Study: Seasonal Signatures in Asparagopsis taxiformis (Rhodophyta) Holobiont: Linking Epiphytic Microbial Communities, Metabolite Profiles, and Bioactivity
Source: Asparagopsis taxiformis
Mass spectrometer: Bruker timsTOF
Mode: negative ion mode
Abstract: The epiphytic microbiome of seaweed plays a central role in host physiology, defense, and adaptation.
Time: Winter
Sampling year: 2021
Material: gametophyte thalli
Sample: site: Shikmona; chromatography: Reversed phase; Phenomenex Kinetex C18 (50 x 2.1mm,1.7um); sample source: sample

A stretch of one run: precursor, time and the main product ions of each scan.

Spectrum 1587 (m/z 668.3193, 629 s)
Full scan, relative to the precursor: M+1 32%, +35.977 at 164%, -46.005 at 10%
tall: 116.930 126.906 299.042 533.356 611.335

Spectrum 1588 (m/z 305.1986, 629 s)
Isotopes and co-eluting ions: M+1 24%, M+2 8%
medium: 289.169 290.165 | tall: 219.087 305.198

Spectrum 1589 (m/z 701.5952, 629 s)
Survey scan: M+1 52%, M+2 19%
medium: 312.292 643.576 | tall: 641.573 642.576

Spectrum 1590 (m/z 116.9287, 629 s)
tall: 100.927 116.928

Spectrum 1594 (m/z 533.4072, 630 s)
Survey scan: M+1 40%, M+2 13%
medium: 475.386 | tall: 473.385 474.388

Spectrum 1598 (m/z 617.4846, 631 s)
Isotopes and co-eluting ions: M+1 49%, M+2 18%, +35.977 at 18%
medium: 126.904 313.239 533.372 | tall: 363.186 364.184 531.372 532.377 601.452 602.453 617.485

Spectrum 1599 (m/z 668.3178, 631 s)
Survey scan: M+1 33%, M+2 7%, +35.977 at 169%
tall: 116.928 312.290 467.232 533.343 604.456 620.490

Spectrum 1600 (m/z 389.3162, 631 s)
tall: 329.287 330.292

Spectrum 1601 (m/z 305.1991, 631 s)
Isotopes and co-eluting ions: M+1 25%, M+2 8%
medium: 220.094 | tall: 145.069 219.086 289.164 290.162 290.172 305.196

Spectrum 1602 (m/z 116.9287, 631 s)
tall: 100.926 116.928

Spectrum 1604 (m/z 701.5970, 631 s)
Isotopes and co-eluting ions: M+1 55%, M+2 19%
short: 312.291 | medium: 643.575 | tall: 641.572 642.576

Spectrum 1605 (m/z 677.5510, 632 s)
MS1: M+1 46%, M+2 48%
tall: 126.906

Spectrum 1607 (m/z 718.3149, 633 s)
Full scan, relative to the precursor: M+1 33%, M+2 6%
short: 341.250 | medium: 282.277 312.269 699.562 | tall: 312.292 313.294

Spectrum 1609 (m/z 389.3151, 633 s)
tall: 236.097 329.291 331.286 331.299

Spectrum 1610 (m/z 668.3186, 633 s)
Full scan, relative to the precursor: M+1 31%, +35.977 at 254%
tall: 116.927 195.038 227.200

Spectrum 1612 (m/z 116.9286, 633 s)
tall: 100.926 116.929

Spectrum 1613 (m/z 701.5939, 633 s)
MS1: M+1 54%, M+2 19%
short: 312.289 | medium: 643.577 | tall: 641.573 642.575

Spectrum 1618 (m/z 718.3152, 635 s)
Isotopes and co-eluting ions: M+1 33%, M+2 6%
short: 282.278 314.295 328.278 | medium: 578.269 | tall: 312.292 313.296

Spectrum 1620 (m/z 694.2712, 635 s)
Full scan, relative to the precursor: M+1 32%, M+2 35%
tall: 137.892 281.247

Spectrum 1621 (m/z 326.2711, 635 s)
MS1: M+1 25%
tall: 283.274

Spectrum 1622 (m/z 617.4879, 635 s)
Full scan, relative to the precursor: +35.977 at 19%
medium: 365.176 533.365 603.447 | tall: 363.186 364.187 531.374 532.373 601.451 602.451 617.484

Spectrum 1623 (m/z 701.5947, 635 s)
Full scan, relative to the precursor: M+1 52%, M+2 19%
medium: 312.290 643.576 | tall: 641.573 642.576

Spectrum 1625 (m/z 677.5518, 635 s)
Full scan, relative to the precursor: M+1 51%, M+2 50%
tall: 126.904

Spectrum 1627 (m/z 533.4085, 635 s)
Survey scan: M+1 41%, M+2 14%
medium: 475.387 | tall: 473.385 474.387

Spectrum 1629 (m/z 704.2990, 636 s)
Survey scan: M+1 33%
short: 312.289 642.623 645.575 | medium: 644.576 | tall: 641.573 642.575 643.575

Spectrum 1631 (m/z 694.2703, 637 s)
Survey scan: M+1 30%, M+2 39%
tall: 126.905 312.297 677.441

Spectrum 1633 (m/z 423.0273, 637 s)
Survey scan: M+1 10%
tall: 109.029 267.267 309.241

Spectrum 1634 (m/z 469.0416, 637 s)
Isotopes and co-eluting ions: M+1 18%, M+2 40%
medium: 409.267 441.037 | tall: 389.252 390.259 391.256 407.266 408.269

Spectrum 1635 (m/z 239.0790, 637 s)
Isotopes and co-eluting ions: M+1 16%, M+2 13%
medium: 126.904 203.055 | tall: 221.067 222.064

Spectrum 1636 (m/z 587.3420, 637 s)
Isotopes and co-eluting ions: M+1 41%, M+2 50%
tall: 112.986 255.234 256.233 533.349 534.350

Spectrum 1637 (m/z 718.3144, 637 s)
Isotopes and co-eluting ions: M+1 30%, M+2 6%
short: 314.296 578.270 | tall: 312.291 313.295

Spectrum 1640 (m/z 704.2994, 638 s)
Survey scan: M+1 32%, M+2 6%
short: 312.291 645.581 | medium: 641.572 644.576 | tall: 642.575 643.576

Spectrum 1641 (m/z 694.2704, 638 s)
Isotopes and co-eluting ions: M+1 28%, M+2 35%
tall: 116.930 126.908 311.295

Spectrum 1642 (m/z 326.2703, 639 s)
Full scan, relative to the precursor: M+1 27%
tall: 282.281

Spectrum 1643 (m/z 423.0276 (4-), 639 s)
tall: 109.030 110.034 365.166 366.164 614.412

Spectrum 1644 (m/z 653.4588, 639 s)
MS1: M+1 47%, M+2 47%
medium: 126.905 155.014 312.293 608.367 653.463 | tall: 112.985

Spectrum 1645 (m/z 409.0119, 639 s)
tall: 389.254 390.255 391.256 407.267

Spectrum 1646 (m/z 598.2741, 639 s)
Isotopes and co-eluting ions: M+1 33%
medium: 126.907 266.072 271.109 282.973 536.348 | tall: 533.352 534.357 535.349

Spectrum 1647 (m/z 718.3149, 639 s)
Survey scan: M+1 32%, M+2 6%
short: 314.297 578.269 579.273 | medium: 313.295 | tall: 312.291

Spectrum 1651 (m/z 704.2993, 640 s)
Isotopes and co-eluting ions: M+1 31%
short: 313.293 645.579 | medium: 312.289 644.577 | tall: 641.574 642.575 643.576

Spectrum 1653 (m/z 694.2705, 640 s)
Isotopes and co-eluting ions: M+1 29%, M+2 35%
tall: 126.904 216.831 677.463

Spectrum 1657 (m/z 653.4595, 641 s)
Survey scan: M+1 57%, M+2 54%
medium: 116.928 121.030 162.982 312.294 352.291 | tall: 112.985

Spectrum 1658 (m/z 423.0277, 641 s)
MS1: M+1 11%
tall: 365.161

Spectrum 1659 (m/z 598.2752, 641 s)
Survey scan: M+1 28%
medium: 116.930 124.010 126.903 282.982 532.374 535.328 578.274 | tall: 533.354 534.357 535.357

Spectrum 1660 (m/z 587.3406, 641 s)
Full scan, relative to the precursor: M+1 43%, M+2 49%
medium: 112.986 113.019 425.136 532.371 | tall: 255.233 533.353 534.354

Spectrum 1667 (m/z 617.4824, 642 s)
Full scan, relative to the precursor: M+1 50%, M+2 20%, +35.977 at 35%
medium: 365.180 603.440 603.458 | tall: 363.186 364.186 531.372 532.375 601.451 602.455 617.480

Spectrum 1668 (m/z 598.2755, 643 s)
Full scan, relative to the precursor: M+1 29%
medium: 116.928 126.906 534.272 536.344 | tall: 533.351 534.352 535.358

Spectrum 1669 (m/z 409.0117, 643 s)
tall: 311.292 389.255 390.258 391.254

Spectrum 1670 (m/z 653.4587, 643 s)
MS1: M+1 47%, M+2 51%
medium: 126.905 282.280 313.277 313.297 534.295 | tall: 112.985 118.992 162.983 312.292

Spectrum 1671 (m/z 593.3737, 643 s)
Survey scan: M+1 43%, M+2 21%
medium: 116.928 179.113 | tall: 161.101 533.352 534.353 535.354

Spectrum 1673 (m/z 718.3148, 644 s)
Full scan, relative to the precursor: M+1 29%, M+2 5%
short: 578.271 | medium: 313.295 | tall: 312.292

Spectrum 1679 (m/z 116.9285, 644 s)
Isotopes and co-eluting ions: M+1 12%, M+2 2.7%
tall: 100.926 116.928

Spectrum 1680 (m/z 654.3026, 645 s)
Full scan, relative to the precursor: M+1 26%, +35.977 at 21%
short: 364.182 369.308 534.301 618.472 | medium: 112.985 313.295 | tall: 118.992 162.983 312.290

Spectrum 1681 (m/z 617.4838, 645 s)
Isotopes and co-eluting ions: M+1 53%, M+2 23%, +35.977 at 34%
medium: 365.186 603.451 | tall: 116.928 363.185 364.189 531.372 532.375 601.453 602.451 617.479

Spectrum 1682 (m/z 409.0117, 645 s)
tall: 152.966 264.249 337.330 389.254 390.256 407.266

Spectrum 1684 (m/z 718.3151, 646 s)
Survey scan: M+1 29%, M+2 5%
short: 314.296 | medium: 313.294 | tall: 312.291

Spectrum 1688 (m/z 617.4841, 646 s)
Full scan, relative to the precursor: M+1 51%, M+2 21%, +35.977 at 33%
medium: 116.928 364.170 603.452 | tall: 363.185 364.188 531.373 532.374 601.454 602.456 617.481

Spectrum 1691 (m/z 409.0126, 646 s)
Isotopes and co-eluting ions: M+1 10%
tall: 126.904 389.253 390.256 391.255 407.265

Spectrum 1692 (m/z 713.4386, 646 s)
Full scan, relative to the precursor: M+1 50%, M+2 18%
medium: 162.985 281.250 534.307 | tall: 713.437

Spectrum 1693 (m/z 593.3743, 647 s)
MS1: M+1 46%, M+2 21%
medium: 162.103 531.376 535.359 | tall: 116.928 161.102 533.352 534.354

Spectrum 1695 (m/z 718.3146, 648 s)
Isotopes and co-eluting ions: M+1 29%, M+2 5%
short: 314.296 578.268 | tall: 312.291 313.295

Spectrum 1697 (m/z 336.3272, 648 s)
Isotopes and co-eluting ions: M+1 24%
tall: 336.327

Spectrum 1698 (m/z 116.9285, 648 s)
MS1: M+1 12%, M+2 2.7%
tall: 100.927 116.929

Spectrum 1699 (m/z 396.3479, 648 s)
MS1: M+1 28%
tall: 336.329

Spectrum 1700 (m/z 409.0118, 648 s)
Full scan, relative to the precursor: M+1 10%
tall: 389.255 390.254 391.256

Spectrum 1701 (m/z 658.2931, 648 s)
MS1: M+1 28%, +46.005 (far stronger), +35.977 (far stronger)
tall: 162.981 282.990 312.293 494.262 578.269 579.275 598.277 610.574 611.330 612.329

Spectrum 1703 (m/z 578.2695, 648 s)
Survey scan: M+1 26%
tall: 126.904 161.096 216.988 282.982 341.089 533.360 534.285 534.356 542.430

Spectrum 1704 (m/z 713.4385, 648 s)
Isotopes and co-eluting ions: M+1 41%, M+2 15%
medium: 669.605 | tall: 281.249 713.437

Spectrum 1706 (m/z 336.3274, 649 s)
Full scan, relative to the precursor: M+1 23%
tall: 336.328

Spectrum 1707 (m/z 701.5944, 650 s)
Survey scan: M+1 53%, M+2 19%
short: 312.292 | medium: 643.575 | tall: 641.574 642.576

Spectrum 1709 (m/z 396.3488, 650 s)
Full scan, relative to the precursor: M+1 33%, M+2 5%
tall: 336.324

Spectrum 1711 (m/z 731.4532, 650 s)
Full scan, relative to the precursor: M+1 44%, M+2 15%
medium: 731.450 | tall: 255.233 281.248 299.199 300.206 315.190 669.605 670.604 671.611 677.450

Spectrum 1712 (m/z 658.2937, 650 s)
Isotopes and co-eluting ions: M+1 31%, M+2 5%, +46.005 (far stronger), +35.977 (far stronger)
tall: 118.992 313.298 514.270 578.272 579.267 598.273 611.328 612.341 623.461

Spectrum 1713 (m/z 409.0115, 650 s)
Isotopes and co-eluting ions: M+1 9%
tall: 312.291 389.257 390.245 407.266

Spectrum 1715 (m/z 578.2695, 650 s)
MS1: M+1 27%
tall: 241.216 282.979 533.352

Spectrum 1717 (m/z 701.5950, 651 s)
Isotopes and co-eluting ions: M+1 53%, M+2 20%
medium: 643.575 | tall: 641.573 642.575

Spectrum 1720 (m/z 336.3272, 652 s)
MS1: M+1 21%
tall: 336.330

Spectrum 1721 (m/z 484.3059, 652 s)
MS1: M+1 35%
tall: 240.078 257.099

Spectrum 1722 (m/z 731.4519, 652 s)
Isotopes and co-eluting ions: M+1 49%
medium: 255.234 300.206 315.198 671.608 677.443 679.463 | tall: 282.282 299.201 669.598 670.610

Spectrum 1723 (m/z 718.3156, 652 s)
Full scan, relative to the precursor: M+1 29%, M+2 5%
short: 314.296 578.268 | medium: 313.294 | tall: 312.291

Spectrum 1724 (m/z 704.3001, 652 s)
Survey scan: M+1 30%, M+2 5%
short: 645.579 | medium: 312.291 641.573 644.578 | tall: 642.576 643.577

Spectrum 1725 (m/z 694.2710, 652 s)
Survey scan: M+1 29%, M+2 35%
tall: 126.905 196.932 282.251 331.289 354.307 363.186

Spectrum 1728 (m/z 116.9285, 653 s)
tall: 100.926 116.929

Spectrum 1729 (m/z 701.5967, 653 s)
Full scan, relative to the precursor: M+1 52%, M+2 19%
short: 312.290 | medium: 643.576 | tall: 641.573 642.577

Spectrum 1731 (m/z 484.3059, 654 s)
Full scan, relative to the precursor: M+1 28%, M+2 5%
tall: 312.291

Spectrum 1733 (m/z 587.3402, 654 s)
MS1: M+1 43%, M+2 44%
medium: 425.131 520.764 534.362 | tall: 112.986 241.208 255.225 255.232 533.350

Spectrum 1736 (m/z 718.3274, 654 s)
short: 578.272 | medium: 313.294 | tall: 312.291

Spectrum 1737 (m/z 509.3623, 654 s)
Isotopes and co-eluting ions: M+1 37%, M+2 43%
tall: 363.186 433.264

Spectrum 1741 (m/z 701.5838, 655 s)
short: 312.292 | medium: 643.576 | tall: 641.573 642.575

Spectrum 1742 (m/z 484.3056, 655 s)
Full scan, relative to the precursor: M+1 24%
tall: 205.943 310.019 312.290

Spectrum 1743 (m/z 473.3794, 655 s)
short: 143.100 305.339 458.357 | medium: 219.089 387.275 457.356 | tall: 473.385

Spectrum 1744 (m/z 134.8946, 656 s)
tall: 134.895

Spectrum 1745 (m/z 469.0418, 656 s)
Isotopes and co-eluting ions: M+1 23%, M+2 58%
medium: 192.894 391.251 | tall: 389.255 390.256 407.266 408.267 409.266

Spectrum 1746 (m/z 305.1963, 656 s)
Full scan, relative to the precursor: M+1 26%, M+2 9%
medium: 145.070 203.057 220.088 267.787 290.168 | tall: 219.089 289.167 305.199

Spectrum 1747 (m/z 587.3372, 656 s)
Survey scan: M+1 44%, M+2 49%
medium: 534.383 | tall: 112.986 533.349 534.351

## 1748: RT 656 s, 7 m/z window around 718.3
short: 314.295 719.318 | medium: 423.027 718.314 | tall: 312.291 313.294

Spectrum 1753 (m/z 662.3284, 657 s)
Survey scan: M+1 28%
medium: 331.281 363.187 364.189 643.575 | tall: 531.372 601.451 617.484 618.488

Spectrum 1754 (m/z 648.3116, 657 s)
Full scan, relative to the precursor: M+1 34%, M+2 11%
tall: 174.079

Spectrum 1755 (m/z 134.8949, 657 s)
medium: 100.926 | tall: 134.895

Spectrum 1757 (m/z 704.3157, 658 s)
short: 313.293 | medium: 312.291 641.570 644.575 | tall: 642.576 643.575
